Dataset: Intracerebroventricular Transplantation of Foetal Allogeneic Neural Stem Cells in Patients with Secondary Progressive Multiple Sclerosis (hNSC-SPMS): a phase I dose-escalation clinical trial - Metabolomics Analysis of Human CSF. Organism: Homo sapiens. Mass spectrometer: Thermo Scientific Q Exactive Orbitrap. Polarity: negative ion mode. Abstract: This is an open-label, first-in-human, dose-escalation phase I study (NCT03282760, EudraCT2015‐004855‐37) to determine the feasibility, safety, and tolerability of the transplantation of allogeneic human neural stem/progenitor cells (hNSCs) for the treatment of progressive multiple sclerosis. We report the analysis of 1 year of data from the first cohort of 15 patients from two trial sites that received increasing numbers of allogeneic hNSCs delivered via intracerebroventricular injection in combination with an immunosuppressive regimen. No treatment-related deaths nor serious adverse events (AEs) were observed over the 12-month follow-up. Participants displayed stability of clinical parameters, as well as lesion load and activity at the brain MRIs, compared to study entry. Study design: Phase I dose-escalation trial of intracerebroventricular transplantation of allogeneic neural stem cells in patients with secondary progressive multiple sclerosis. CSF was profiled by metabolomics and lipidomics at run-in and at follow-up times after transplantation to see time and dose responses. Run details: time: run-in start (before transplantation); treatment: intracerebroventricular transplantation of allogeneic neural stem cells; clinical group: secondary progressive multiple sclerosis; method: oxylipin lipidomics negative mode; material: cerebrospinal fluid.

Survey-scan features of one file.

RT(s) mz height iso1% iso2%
135 168.1022 4.4e4 - -
135 331.0091 3.8e4 - -
135 171.0192 3.6e4 - -
135 459.9992 3.4e4 - -
135 168.0294 3.4e4 - -
135 507.9596 3.3e4 - -
135 333.9335 3.3e4 - -
135 168.9886 2.9e4 - -
135 285.0034 2.8e4 - -
135 313.1661 2.6e4 - -
135 342.9644 2.6e4 - -
135 278.0149 2.6e4 - -
135 283.0864 2.5e4 - -
135 567.0887 2.3e4 - -
135 269.1510 2.2e4 - -
135 149.0598 2.2e4 - -
135 330.9261 2.1e4 - -
135 341.1606 2.0e4 - -
136 187.0969 2.6e5 11 -
136 329.9274 1.7e5 - -
136 242.0377 1.4e5 - -
136 243.0357 1.3e5 - -
136 227.0042 1.0e5 - -
136 343.9619 7.4e4 - -
136 331.9242 7.2e4 - -
136 311.0029 6.3e4 - -
136 222.6833 5.4e4 - -
136 551.1482 5.1e4 45 -
136 367.9007 3.4e4 - -
136 298.9544 3.3e4 - -
136 297.9563 3.0e4 - -
136 331.0713 2.6e4 - -
136 324.9917 2.3e4 - -
136 385.1872 2.0e4 - -
136 343.1763 2.0e4 - -
136 573.1093 3.6e4 - -
136 286.9699 2.7e4 - -
136 200.8584 2.1e4 - -
136 731.1776 3.7e4 - -
136 273.1352 3.6e4 - -
136 232.9884 2.9e4 - -
136 179.9356 2.5e4 - -
136 171.9461 2.3e4 - -
136 189.9563 2.3e4 - -
136 181.0864 2.1e4 - -
137 169.0862 3.5e4 - -
137 150.0009 3.4e4 - -
137 235.9183 2.0e4 - -
137 171.1019 2.6e5 10 -
137 239.0902 3.6e4 - -
137 141.0547 2.4e4 - -
137 170.8324 2.2e4 - -
137 268.8686 2.0e4 - -
139 154.9952 2.3e4 - -
139 150.9877 6.0e4 - -
139 351.1304 4.1e4 - -
139 329.0736 3.3e4 - -
139 283.1555 3.2e4 - -
139 243.0876 2.7e4 - -
139 287.9417 2.1e4 - -
139 117.0591 2.1e4 - -
139 239.4450 2.1e4 - -
139 202.1079 1.9e4 - -
139 226.9660 1.9e4 - -
139 297.0752 2.1e5 9 37
139 406.0210 7.0e4 - -
139 361.0235 5.1e4 - -
139 506.0369 5.0e4 - -
139 261.5382 4.6e4 - -
139 259.0828 4.4e4 - -
139 341.0647 4.0e4 - -
139 303.1453 4.0e4 - -
139 323.0542 4.0e4 - -
139 363.0238 3.4e4 - -
139 385.9636 3.1e4 - -
139 329.1761 3.1e4 - -
139 576.1159 2.7e4 - -
139 395.9921 2.5e4 - -
139 432.0095 2.1e4 - -
139 192.0661 2.0e4 - -
140 301.0060 1.1e5 - -
140 364.0217 7.1e4 - -
140 145.0860 6.5e4 - -
140 405.1920 5.1e4 - -
140 260.6565 3.6e4 - -
140 305.0885 2.6e4 - -
140 302.0055 2.5e4 - -
140 282.9949 2.1e4 - -
140 290.9406 2.1e4 - -
140 387.9605 2.0e4 - -
140 301.0234 6.4e4 - -
140 148.9791 3.4e4 - -
140 353.0138 2.5e4 - -
140 104.9266 2.2e4 - -
140 300.0256 6.9e4 - -
140 148.9487 2.3e4 - -
140 391.0732 2.1e4 - -
140 210.9499 2.0e4 - -
140 132.0444 1.9e4 - -
142 257.1396 6.4e4 - -
